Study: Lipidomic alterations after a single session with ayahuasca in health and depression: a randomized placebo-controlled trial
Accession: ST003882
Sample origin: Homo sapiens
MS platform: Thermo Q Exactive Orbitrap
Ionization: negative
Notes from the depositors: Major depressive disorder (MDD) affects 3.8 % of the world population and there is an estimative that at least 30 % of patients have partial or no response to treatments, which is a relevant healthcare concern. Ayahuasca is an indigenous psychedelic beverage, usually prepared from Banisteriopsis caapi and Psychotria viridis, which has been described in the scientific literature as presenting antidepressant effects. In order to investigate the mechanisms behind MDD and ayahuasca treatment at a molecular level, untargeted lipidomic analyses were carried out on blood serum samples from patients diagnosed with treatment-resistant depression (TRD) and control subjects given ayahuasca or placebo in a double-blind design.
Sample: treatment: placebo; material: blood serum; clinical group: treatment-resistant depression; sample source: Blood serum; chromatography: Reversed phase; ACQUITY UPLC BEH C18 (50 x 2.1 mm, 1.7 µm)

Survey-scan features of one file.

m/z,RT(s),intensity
461.2397,576,1.0e5
690.3642,576,9.1e4
802.2657,576,8.5e4
407.1867,576,8.0e4
178.0955,577,1.5e5
639.5686,577,1.5e5
776.6148,577,1.5e5
871.6270,577,1.4e5
371.1708,577,1.3e5
415.1975,577,1.2e5
155.1077,577,1.2e5
173.0819,577,1.2e5
226.1448,577,1.0e5
779.5901,577,1.0e5
313.2384,577,8.1e4
141.0113,578,2.3e5
541.3476,578,2.1e5
394.9813,578,1.9e5
216.0045,578,1.3e5
301.1294,578,1.3e5
204.0264,578,1.2e5
282.2522,578,8.8e4
330.9472,578,8.6e4
137.0246,579,9.6e4
579.5357,579,8.9e4
429.2500,579,8.8e4
475.2543,579,1.7e5
270.2524,579,1.2e5
194.9281,579,1.1e5
418.9551,579,8.0e4
361.2236,579,7.4e4
217.0139,580,3.6e5
141.0224,580,2.6e5
403.1968,580,1.5e5
621.0012,580,1.1e5
219.9991,580,1.0e5
171.0663,580,9.7e4
532.9815,581,1.3e5
213.1134,581,1.0e5
149.0607,581,1.0e5
